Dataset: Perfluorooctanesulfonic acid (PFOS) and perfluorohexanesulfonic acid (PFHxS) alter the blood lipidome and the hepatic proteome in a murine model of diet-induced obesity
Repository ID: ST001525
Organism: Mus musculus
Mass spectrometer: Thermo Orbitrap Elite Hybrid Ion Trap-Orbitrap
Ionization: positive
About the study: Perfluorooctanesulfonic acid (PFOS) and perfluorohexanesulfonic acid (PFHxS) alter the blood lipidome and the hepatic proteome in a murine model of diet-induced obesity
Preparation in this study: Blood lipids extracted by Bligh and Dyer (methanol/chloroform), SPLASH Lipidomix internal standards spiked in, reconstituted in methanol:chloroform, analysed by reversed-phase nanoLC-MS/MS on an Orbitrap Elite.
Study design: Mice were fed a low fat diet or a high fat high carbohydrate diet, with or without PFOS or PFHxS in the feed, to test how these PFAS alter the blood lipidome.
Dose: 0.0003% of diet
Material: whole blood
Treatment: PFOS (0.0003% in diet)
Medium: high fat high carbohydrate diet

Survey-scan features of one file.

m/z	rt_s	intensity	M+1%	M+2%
761.202	2989	1.9e4	-	-
861.326	2989	1.8e4	-	-
947.196	2989	1.7e4	-	-
771.078	2989	1.7e4	-	-
1024.216	2989	1.6e4	-	-
737.179	2989	1.4e4	-	-
909.239	2989	1.4e4	-	-
833.294	2989	1.4e4	-	-
1224.341	2989	1.3e4	-	-
980.330	2993	1.9e4	-	-
543.118	2993	1.8e4	-	-
832.294	2993	1.6e4	-	-
1230.297	2997	1.9e4	-	-
989.211	2997	1.8e4	-	-
565.162	2997	1.6e4	-	-
861.127	2997	1.5e4	-	-
623.131	2997	1.3e4	-	-
1169.275	2997	1.1e4	-	-
401.021	3001	2.2e4	-	-
397.117	3001	2.1e4	-	-
653.194	3001	2.0e4	-	-
631.188	3001	1.8e4	-	-
537.535	3001	1.6e4	-	-
692.137	3005	2.2e4	-	-
698.059	3005	2.2e4	-	-
485.151	3005	2.1e4	-	-
509.098	3005	2.0e4	-	-
471.135	3005	1.9e4	-	-
547.133	3005	1.9e4	-	-
765.212	3005	1.7e4	-	-
566.570	3005	1.7e4	-	-
908.237	3005	1.6e4	-	-
989.189	3008	2.2e4	-	-
1128.314	3008	2.2e4	113	86
608.989	3008	2.1e4	-	-
487.076	3008	2.1e4	-	-
517.123	3008	2.1e4	-	-
401.341	3008	2.1e4	-	-
699.057	3008	1.9e4	-	-
1025.216	3008	1.8e4	-	-
550.628	3008	1.6e4	-	-
491.089	3008	1.6e4	-	-
1296.362	3008	1.4e4	-	-
435.044	3008	1.4e4	-	-
836.198	3012	2.2e4	-	-
490.092	3012	1.9e4	-	-
686.200	3012	1.8e4	-	-
370.122	3012	1.8e4	-	-
434.046	3012	1.5e4	-	-
488.082	3012	1.2e4	-	-
559.132	3012	1.2e4	-	-
533.414	3020	1.6e4	-	-
693.134	3020	1.6e4	-	-
414.057	3020	1.6e4	-	-
571.168	3020	1.4e4	-	-
466.141	3024	2.1e4	-	-
459.136	3024	1.5e4	-	-
686.181	3024	1.4e4	-	-
485.073	3024	1.2e4	-	-
354.337	3024	1.2e4	-	-
427.924	3032	1.6e4	-	-
509.097	3044	2.1e4	-	-
525.180	3044	8.9e3	-	-
354.347	3044	8.2e3	-	-
428.739	3044	8.0e3	-	-
420.031	3044	8.0e3	-	-
807.570	3044	7.7e3	-	-
768.157	3044	6.9e3	-	-
770.134	3044	6.4e3	-	-
810.599	3047	2.2e4	56	-
732.553	3047	2.0e4	-	-
374.103	3047	1.9e4	-	-
616.178	3047	1.7e4	-	-
790.536	3047	1.6e4	55	-
604.176	3047	1.2e4	-	-
792.244	3047	1.2e4	-	-
791.246	3047	1.1e4	-	-
419.038	3047	1.1e4	-	-
790.246	3047	1.1e4	-	-
768.553	3047	9.9e3	-	-
718.536	3047	9.6e3	-	-
706.537	3047	8.8e3	-	-
485.113	3047	8.3e3	-	-
764.522	3047	7.3e3	-	-
917.160	3051	1.0e4	-	-
568.338	3055	1.5e4	-	-
383.331	3059	5.2e3	-	-
590.320	3071	3.0e3	-	-
367.336	3079	1.9e3	-	-
535.969	3083	3.3e3	-	-
361.273	3083	2.7e3	-	-
648.505	3087	4.3e3	-	-
496.340	3095	7.4e3	-	-
813.681	3095	6.3e3	43	-
570.545	3095	3.1e3	-	-
765.525	3095	3.0e3	-	-
441.334	3095	2.8e3	-	-
832.580	3095	2.5e3	-	-
834.597	3095	2.4e3	-	-
582.120	3095	2.2e3	-	-
625.518	3095	2.1e3	-	-
836.613	3095	2.0e3	-	-
669.173	3095	2.0e3	-	-
780.549	3099	2.1e4	47	-
806.566	3099	1.6e4	-	-
782.566	3099	1.6e4	52	-
524.370	3099	1.4e4	-	-
756.550	3099	1.4e4	47	-
494.324	3099	1.3e4	30	-
725.555	3099	1.0e4	41	-
566.320	3099	9.9e3	38	-
808.581	3099	8.7e3	-	-
395.367	3099	8.3e3	30	-
738.645	3099	7.7e3	45	-
546.353	3099	7.4e3	-	-
381.298	3099	7.3e3	-	-
787.666	3099	7.3e3	50	-
622.405	3099	7.1e3	37	-
811.666	3099	6.8e3	49	-
542.321	3099	6.5e3	-	-
627.532	3099	6.1e3	42	-
785.650	3099	5.7e3	-	-
399.096	3099	4.5e3	-	-
707.539	3099	4.5e3	-	-
755.618	3099	3.5e3	-	-
516.305	3099	3.4e3	-	-
630.552	3099	3.2e3	-	-
805.261	3099	3.2e3	-	-
393.297	3099	3.1e3	-	-
982.253	3099	3.1e3	-	-
811.505	3099	3.0e3	-	-
623.501	3099	3.0e3	-	-
398.116	3099	2.9e3	-	-
775.595	3099	2.8e3	-	-
429.639	3099	2.8e3	-	-
759.636	3099	2.8e3	-	-
731.605	3099	2.7e3	-	-
397.383	3099	2.7e3	-	-
543.099	3099	2.6e3	-	-
766.536	3099	2.5e3	-	-
636.421	3099	2.5e3	-	-
441.297	3099	2.5e3	-	-
648.165	3099	2.5e3	-	-
437.193	3099	2.4e3	-	-
762.505	3099	2.3e3	-	-
729.139	3099	2.3e3	-	-
604.537	3103	2.7e3	-	-
815.633	3103	2.6e3	-	-
578.520	3103	2.3e3	-	-
552.506	3103	1.9e3	-	-
468.308	3107	6.6e3	-	-
469.365	3107	1.8e3	-	-
575.095	3111	1.2e4	-	-
506.359	3111	1.0e4	-	-
359.069	3111	5.3e3	-	-
504.344	3111	3.6e3	-	-
911.142	3111	3.5e3	76	-
450.298	3111	2.9e3	-	-
413.077	3111	2.2e3	-	-
429.563	3111	1.7e3	-	-
546.486	3115	2.3e3	-	-
605.549	3115	1.8e3	-	-
485.112	3119	7.8e3	-	-
371.162	3119	5.1e3	-	-
550.327	3119	3.0e3	-	-
385.178	3123	3.2e3	-	-
354.806	3123	1.6e3	-	-
439.341	3123	1.5e3	-	-
428.740	3123	1.5e3	-	-
354.347	3123	1.4e3	-	-
355.338	3123	1.2e3	-	-
624.197	3126	6.0e3	59	33
376.395	3126	2.7e3	-	-
363.289	3126	1.4e3	-	-
638.213	3126	1.2e3	-	-
411.094	3129	1.9e4	-	-
355.333	3132	1.1e3	-	-
399.580	3144	7.4e3	70	-
449.149	3144	6.7e3	21	-
473.599	3144	1.1e3	-	-
471.130	3149	9.0e3	-	-
597.059	3149	4.0e3	-	-
371.264	3149	2.6e3	-	-
378.095	3149	1.1e3	-	-
365.145	3150	2.5e3	-	-
465.250	3150	2.0e3	-	-
443.929	3150	1.4e3	-	-
358.149	3150	1.2e3	-	-
493.112	3150	1.0e3	-	-
379.161	3153	1.5e3	-	-
501.077	3153	1.4e3	-	-
409.175	3153	1.0e3	-	-
427.060	3153	9.6e2	-	-
387.193	3156	5.5e3	-	-
433.153	3157	1.7e4	22	-
357.146	3157	5.2e3	-	-
598.060	3157	1.3e3	-	-
476.313	3162	6.8e3	21	-
392.156	3162	3.9e3	24	-
597.154	3162	1.9e3	-	-
